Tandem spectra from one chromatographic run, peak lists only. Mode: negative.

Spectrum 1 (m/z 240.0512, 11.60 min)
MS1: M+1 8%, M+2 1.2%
124.040|100.0 94.029|32.9 115.003|22.4 240.051|19.4 66.034|14.1 71.013|4.5 196.061|4.0 152.017|2.4 122.060|1.6

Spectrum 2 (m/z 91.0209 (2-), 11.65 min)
74.990|100.0 93.000|72.2 91.021|16.7 59.966|11.3 59.013|5.5 75.961|5.0

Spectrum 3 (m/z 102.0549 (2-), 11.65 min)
102.055|100.0 83.660|2.6 58.941|2.4 86.369|2.3 73.357|1.8 80.089|1.8 91.500|1.7 57.194|1.6

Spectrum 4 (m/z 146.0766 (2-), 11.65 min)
102.055|100.0 128.034|62.2 85.029|1.4

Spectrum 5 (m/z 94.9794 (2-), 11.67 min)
76.969|100.0 94.980|40.3

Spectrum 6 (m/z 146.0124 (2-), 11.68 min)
102.055|100.0 128.034|65.2

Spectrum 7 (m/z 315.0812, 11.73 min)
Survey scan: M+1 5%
146.045|100.0 315.081|30.8 168.027|26.9 102.055|17.1 128.034|10.7 100.040|4.2 297.059|2.5 199.098|1.7 186.026|1.5

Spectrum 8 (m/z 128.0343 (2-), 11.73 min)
128.035|100.0 82.028|1.9 76.740|0.6 83.879|0.5 89.522|0.5 77.949|0.5

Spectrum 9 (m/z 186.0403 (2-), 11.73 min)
142.050|100.0 186.041|67.4 168.015|3.4 114.055|2.7 168.029|1.4

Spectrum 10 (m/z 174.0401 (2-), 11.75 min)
88.039|100.0 174.040|61.8 130.050|42.1 58.029|32.5 114.019|26.4 59.013|20.4 115.003|17.9 156.030|12.2 112.040|7.1 71.013|6.9

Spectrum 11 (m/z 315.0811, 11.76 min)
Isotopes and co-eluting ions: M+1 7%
146.045|100.0 315.081|32.9 168.027|25.0 102.055|16.0 128.035|10.2 100.040|3.5 297.062|1.9 199.097|1.9

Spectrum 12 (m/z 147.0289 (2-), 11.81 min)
103.058|100.0 129.038|75.8 75.008|46.0 147.029|32.7 89.023|31.0 102.055|26.4 103.039|21.1 71.013|4.1 87.008|4.0 85.028|3.6

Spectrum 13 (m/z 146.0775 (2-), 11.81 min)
102.055|100.0 128.035|68.5

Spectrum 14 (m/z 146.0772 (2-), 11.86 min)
102.055|100.0 128.034|59.3

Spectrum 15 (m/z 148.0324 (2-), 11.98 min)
148.033|100.0 75.008|56.7 104.042|38.9 76.011|38.4 90.027|34.0 86.032|23.9 89.023|20.5 88.011|20.0 87.007|18.4 130.022|14.7

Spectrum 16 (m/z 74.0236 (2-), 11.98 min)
74.024|100.0 70.702|0.7 86.373|0.5 70.743|0.5

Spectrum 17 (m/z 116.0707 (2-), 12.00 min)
116.071|100.0 133.530|2.1 121.798|2.0 58.940|2.0 86.369|1.8 73.981|1.8 80.608|1.8 84.398|1.8 84.232|1.6 73.926|1.5

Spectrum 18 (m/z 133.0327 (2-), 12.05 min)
89.043|100.0 133.033|71.9 116.006|37.0 88.039|34.5 72.016|17.7 80.731|5.7 74.019|5.1 58.940|5.1 77.271|4.9 77.947|4.7

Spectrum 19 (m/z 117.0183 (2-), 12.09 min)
73.028|100.0 117.018|11.4 77.947|3.1 55.018|2.5 71.049|2.4 83.702|2.4 133.702|2.1 80.100|2.1 83.612|2.0 80.070|1.9

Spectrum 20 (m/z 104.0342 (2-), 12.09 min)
74.024|100.0 72.008|68.3 104.034|52.2 96.228|2.6 60.008|2.1 76.427|2.0 83.577|1.9 83.571|1.8 79.950|1.7 83.434|1.6

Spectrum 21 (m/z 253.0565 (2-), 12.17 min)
253.057|100.0 163.024|86.5 124.040|61.0 72.992|46.5 133.013|42.4 101.023|39.1 71.013|35.3 59.013|24.1 143.034|20.2 89.023|18.7

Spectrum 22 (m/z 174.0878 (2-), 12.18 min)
131.082|100.0 174.088|2.8 128.035|2.1 130.050|1.6

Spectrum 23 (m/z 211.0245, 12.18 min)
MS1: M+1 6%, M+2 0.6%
167.035|100.0 123.044|53.3 93.034|39.4 211.027|38.1 65.039|18.5 79.956|8.7 137.024|8.7 69.033|1.8 70.986|1.5 58.005|1.4

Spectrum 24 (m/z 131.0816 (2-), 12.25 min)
131.082|100.0 87.044|3.0 83.060|1.5

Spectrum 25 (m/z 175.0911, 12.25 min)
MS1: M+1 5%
132.086|100.0 131.082|30.8 87.008|20.5 175.092|2.9 87.044|2.9 113.023|1.7 69.033|1.3

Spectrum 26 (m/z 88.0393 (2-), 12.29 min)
88.039|100.0 76.442|1.6 107.879|1.5 76.437|1.3 76.477|1.3 53.821|1.3 57.973|1.2 80.036|1.2 86.362|1.2 79.878|1.2

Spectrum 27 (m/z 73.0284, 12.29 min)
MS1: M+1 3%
73.028|100.0 58.939|0.9

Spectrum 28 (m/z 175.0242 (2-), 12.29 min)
132.086|100.0 131.082|29.1 87.008|28.7 87.044|5.6 69.033|3.1 113.023|3.0 175.024|2.4 157.013|1.2

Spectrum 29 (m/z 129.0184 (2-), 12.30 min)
85.028|100.0 129.018|66.8 101.023|46.2 84.262|4.6 92.476|3.6 97.047|2.8 77.091|2.8 96.228|2.7 133.154|2.5 80.423|2.4

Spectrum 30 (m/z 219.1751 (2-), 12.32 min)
219.176|100.0 77.448|0.7 133.554|0.7 155.786|0.7 77.947|0.7 96.234|0.7 121.792|0.7 107.714|0.7 107.886|0.6 86.367|0.6

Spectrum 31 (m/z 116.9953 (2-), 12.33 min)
73.028|100.0 99.008|10.4

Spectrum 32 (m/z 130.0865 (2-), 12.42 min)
130.087|100.0 86.031|2.7 77.526|1.9 133.533|1.8 107.889|1.7 77.400|1.5 86.370|1.4 77.951|1.4 74.285|1.3 77.521|1.3

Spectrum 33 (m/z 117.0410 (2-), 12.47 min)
73.028|100.0 99.008|11.0

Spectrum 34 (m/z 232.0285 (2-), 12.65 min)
116.017|100.0 128.017|41.6 82.029|13.0 102.985|8.5 58.995|1.8

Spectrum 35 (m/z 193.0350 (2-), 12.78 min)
113.023|100.0 72.992|88.1 59.013|76.8 193.035|47.2 71.013|46.7 85.028|41.7 101.024|28.5 89.023|26.9 103.003|22.5 73.028|17.9

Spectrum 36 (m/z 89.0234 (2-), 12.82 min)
89.023|100.0 71.013|3.5 107.878|1.8 59.013|1.8 70.695|1.8 70.861|1.5 70.646|1.4 70.818|1.3 87.008|1.3 76.947|1.3

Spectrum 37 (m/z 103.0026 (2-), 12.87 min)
59.013|100.0 103.003|10.3 77.949|2.0 76.947|2.0 70.692|1.9 54.131|1.8 80.429|1.8 58.941|1.7 71.022|1.6 84.129|1.6

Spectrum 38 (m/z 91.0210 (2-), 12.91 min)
74.990|100.0 93.000|70.1 91.021|18.5 59.966|10.7 75.961|5.0 59.013|5.0 76.932|1.1

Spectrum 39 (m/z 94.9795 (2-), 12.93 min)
76.969|100.0 94.980|42.7

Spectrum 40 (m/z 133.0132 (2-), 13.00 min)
115.003|100.0 133.013|42.5 71.013|42.5 72.992|11.2 89.023|5.2 70.819|2.1 77.077|2.1 92.498|2.1 77.033|2.0 84.280|2.0

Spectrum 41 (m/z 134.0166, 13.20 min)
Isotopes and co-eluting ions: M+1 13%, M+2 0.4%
116.006|100.0 134.017|51.3 72.016|32.0 71.012|11.9 107.888|4.5 73.995|4.4 72.992|4.2 58.939|4.0 96.988|3.5 109.053|3.5

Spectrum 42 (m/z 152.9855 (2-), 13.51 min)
80.964|100.0 152.986|80.3 71.013|11.0 79.956|2.6 134.975|2.3 108.995|1.0

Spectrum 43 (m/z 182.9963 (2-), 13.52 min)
182.997|100.0 80.964|60.1 101.023|22.7 79.956|3.9 133.058|0.7 155.192|0.7 76.686|0.7 86.368|0.7 73.479|0.6 70.702|0.6

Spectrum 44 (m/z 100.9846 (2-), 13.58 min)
56.995|100.0 60.992|51.4 107.888|6.4 77.949|6.3 64.420|5.2 86.369|4.4 83.302|4.3 84.811|4.3 54.132|4.0 113.476|3.5

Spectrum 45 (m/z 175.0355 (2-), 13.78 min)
132.030|100.0 88.039|21.0 115.003|5.9 175.036|3.0 71.013|2.8 114.018|2.0 158.008|1.4

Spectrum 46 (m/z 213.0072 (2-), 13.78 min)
213.007|100.0 80.964|37.0 131.034|13.8 101.023|8.7 79.956|3.3 194.997|1.3 57.033|1.0

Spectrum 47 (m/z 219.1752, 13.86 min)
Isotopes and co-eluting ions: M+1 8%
219.176|100.0 107.894|0.7 77.953|0.7 83.917|0.7 83.879|0.6 133.065|0.6 58.944|0.5 66.087|0.5

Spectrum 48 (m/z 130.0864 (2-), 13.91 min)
130.086|100.0 77.106|2.6 133.293|2.5 73.887|2.4 77.938|2.3 70.692|2.1 121.781|2.0 97.094|2.0 84.218|2.0 88.355|1.9

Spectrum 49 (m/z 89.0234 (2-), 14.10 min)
89.023|100.0 87.008|2.2 77.949|1.4 96.234|1.4 86.370|1.3 65.043|1.1 70.316|1.1 64.856|1.1 53.654|1.1 66.992|1.0

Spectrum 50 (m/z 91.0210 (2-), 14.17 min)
74.990|100.0 93.000|75.3 91.021|19.0 59.966|13.1 75.961|5.1 59.013|4.5 76.894|1.0

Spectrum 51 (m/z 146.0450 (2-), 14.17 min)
128.034|100.0 102.055|93.3 86.368|69.7 77.948|67.1 76.641|63.0 76.438|60.3 54.130|58.3 87.447|58.2 83.624|54.2 96.749|53.6

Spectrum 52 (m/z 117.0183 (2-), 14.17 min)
73.028|100.0 77.133|22.3 133.263|22.0 80.598|18.0 107.876|17.0 70.962|15.6 102.176|15.4 84.303|15.3 70.692|14.7 54.127|14.5

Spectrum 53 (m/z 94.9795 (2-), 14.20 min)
76.969|100.0 94.980|44.2

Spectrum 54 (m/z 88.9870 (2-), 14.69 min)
60.992|100.0 88.987|76.6 71.012|15.1 76.725|7.8 77.948|6.8 59.013|6.1 76.745|5.9 70.702|5.6 76.730|5.5 70.463|5.4

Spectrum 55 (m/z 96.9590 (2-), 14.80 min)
96.959|100.0 79.956|9.2 78.966|3.7 78.958|2.6 76.969|0.9

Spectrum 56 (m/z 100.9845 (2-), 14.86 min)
56.995|100.0 60.992|54.7 77.948|5.9 96.234|5.3 76.776|5.2 76.723|4.9 84.047|4.9 86.370|4.9 77.761|4.8 83.805|4.7

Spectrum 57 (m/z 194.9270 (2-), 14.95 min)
96.959|100.0 194.927|2.8 79.956|2.0 151.075|1.4 80.964|1.2

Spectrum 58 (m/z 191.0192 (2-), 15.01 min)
111.008|100.0 191.020|30.9 87.008|30.4 85.028|19.1 129.018|8.1 57.033|4.8 173.008|3.1 67.018|2.5

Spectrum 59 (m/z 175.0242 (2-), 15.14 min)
157.014|100.0 175.024|22.1 87.044|17.6 69.033|14.8 113.024|8.1 131.034|6.3

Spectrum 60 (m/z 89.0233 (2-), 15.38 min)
89.023|100.0 71.013|3.5 77.134|1.3 107.882|1.2 64.419|1.1 76.859|1.1 56.663|1.1 59.013|1.1 87.008|1.0 84.169|1.0

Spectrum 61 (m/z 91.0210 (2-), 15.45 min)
74.990|100.0 93.000|70.6 91.021|18.9 59.966|11.7 75.961|4.5 59.012|3.4

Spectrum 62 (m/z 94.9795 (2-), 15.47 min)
76.969|100.0 94.980|41.4

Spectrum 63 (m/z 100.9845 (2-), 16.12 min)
56.995|100.0 60.992|49.3 107.893|6.2 77.954|5.8 92.227|4.9 77.000|4.6 77.030|4.6 73.754|4.4 67.872|4.0 70.718|3.9

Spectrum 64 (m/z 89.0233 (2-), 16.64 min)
89.023|100.0 71.013|2.1 87.007|1.4 76.884|1.3 58.939|1.2 73.647|1.2 70.696|1.1 70.546|1.1 73.690|1.1 70.655|1.0

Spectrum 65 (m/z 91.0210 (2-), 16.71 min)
74.990|100.0 93.000|70.8 91.021|17.9 59.966|11.7 75.961|5.0 59.013|3.1

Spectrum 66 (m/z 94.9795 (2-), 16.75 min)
76.969|100.0 94.980|41.6

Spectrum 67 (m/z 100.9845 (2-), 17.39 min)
56.995|100.0 60.992|60.8 80.569|5.2 107.880|5.2 70.809|5.1 77.173|5.0 73.860|4.8 84.269|4.8 77.098|4.4 77.108|4.3

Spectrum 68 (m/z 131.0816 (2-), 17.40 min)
131.082|100.0 85.065|3.1 77.235|3.0 84.409|2.7 77.943|2.6 84.390|2.6 80.682|2.5 77.231|2.4 77.200|2.4 70.912|2.3

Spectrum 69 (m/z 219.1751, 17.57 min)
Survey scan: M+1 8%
219.176|100.0 77.947|1.0 76.995|0.7 91.079|0.6 97.129|0.5 91.102|0.5 135.925|0.5

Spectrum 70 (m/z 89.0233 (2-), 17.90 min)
89.023|100.0 71.012|3.4 70.700|1.4 59.012|1.4 77.002|1.3 87.007|1.1 76.767|1.0 96.704|1.0 96.232|1.0 106.880|0.9

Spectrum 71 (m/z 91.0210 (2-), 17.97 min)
74.990|100.0 93.000|68.6 91.021|16.4 59.966|11.9 75.961|5.1 59.013|3.1

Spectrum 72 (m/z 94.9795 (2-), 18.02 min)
76.969|100.0 94.980|43.6

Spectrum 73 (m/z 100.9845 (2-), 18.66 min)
56.995|100.0 60.992|50.8 77.128|4.9 76.995|4.8 77.776|4.0 77.280|4.0 119.050|3.9 77.085|3.6 73.840|3.6 53.838|3.6

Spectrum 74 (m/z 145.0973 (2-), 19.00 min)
145.098|100.0 107.886|0.9 83.708|0.9 107.879|0.8 83.493|0.7 86.364|0.7 73.270|0.6 83.639|0.6 83.634|0.6 87.559|0.6

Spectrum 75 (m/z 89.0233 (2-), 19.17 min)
89.023|100.0 71.012|1.6 58.940|1.5 70.702|1.4 87.007|1.2 107.889|1.2 92.439|1.1 101.915|1.1 73.815|1.1 96.230|1.0

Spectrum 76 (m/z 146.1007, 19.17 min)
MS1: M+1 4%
146.101|100.0 107.884|1.7 58.937|1.6 77.945|1.5 74.085|1.3

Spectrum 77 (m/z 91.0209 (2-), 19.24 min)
74.990|100.0 93.000|72.2 91.021|18.1 59.966|12.0 75.961|5.1 59.013|2.5

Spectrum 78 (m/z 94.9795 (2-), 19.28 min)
76.969|100.0 94.980|46.6

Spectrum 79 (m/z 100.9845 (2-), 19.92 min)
56.995|100.0 60.992|46.6 70.699|6.3 76.926|4.4 80.380|4.1 77.048|4.1 80.484|3.9 77.946|3.5 58.937|3.5 65.287|3.3

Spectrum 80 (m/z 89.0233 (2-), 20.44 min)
89.023|100.0 71.013|3.6 59.013|1.3 83.879|1.2 107.875|1.2 70.427|1.1 87.007|1.1 73.441|1.1 76.773|1.1 70.478|1.0

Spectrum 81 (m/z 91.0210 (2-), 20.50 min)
74.990|100.0 93.000|70.5 91.021|15.8 59.966|12.1 75.961|4.2 59.013|2.9

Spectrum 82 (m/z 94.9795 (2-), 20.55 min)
76.969|100.0 94.980|42.8

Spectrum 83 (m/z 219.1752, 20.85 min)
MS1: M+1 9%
219.175|100.0 107.893|0.8 76.899|0.8 77.952|0.7 83.968|0.7 76.874|0.6 133.064|0.6 65.063|0.6

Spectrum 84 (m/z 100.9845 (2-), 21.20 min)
56.995|100.0 60.992|54.9 96.232|5.1 92.154|5.0 70.533|4.5 70.551|4.3 77.948|4.3 58.941|3.9 84.032|3.8 96.764|3.7

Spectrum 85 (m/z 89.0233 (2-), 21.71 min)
89.023|100.0 87.008|1.3 77.950|1.2 107.890|1.1 73.803|1.1 71.013|1.0 73.721|1.0 84.212|0.9 80.507|0.8 73.819|0.8

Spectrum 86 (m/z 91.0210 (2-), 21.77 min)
74.990|100.0 93.000|66.3 91.021|16.8 59.966|11.3 75.961|5.1 59.013|3.1

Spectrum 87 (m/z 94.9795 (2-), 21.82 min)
76.969|100.0 94.980|39.9 58.971|1.5

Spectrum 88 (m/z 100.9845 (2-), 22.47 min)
56.995|100.0 60.992|51.9 107.882|5.5 58.938|4.9 77.007|4.7 70.928|4.6 96.718|4.4 86.365|4.4 77.141|4.1 112.706|4.1

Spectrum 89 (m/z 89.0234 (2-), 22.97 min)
89.023|100.0 71.013|3.4 87.007|1.3 77.073|1.2 67.920|1.2 101.182|1.1 73.826|1.1 76.936|1.0 76.943|0.9 77.056|0.9

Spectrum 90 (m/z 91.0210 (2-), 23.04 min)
74.990|100.0 93.000|72.6 91.021|16.2 59.966|10.9 75.961|4.5 59.013|2.3

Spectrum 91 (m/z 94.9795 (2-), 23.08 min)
76.969|100.0 94.980|38.5

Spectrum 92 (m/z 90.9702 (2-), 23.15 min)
74.990|100.0 93.000|72.9 59.966|12.0 90.970|10.4 75.961|4.8 59.012|2.5

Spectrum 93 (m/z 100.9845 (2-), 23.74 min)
56.995|100.0 60.992|57.7 80.470|5.1 77.941|5.0 58.936|4.8 77.009|4.6 73.767|4.4 76.937|4.3 80.359|4.3 80.736|4.3

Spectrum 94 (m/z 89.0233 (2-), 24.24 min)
89.023|100.0 71.013|3.2 87.008|2.6 70.686|1.1 96.230|1.1 67.862|1.0 73.724|1.0 76.859|0.9 70.812|0.8 73.760|0.8

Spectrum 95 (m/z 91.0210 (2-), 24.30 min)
74.990|100.0 93.000|71.1 91.021|18.0 59.966|10.7 75.961|4.9 59.012|3.4

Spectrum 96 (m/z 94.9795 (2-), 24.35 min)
76.969|100.0 94.980|44.7 58.971|1.6

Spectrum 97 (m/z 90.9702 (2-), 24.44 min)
74.990|100.0 93.000|67.9 59.966|11.6 90.970|10.1 75.961|4.6 59.013|2.9

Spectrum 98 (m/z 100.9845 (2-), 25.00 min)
56.995|100.0 60.992|51.8 77.008|4.9 77.002|3.6 77.028|3.6 77.016|3.4 96.229|3.3 107.885|3.2 86.366|3.1 76.980|3.0

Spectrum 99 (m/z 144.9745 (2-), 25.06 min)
56.995|100.0 77.065|77.8 133.423|74.1 77.156|72.4 96.222|72.0 155.632|70.4 80.626|64.8 80.529|64.6 80.612|58.9 80.535|58.7

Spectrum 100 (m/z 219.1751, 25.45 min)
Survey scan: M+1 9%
219.175|100.0 76.965|0.8 107.882|0.8 84.071|0.7 76.887|0.7 159.070|0.7 203.143|0.6 133.064|0.6 87.899|0.6 64.981|0.6

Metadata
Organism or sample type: Homo sapiens
Instrument: Thermo Q Exactive HF hybrid Orbitrap
Preparation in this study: Stool polar metabolite extraction at 10 mg/mL; HILIC (SeQuant ZIC-pHILIC) LC-MS/MS on Thermo Q Exactive HF with data-dependent acquisition.
Sample: clinical group: not peanut allergic (tolerant); material: feces; allergic infant: Tolerant 8 yrs; chromatography: HILIC; SeQuant ZIC-pHILIC (150 x 2.1 mm,5um)
Dataset: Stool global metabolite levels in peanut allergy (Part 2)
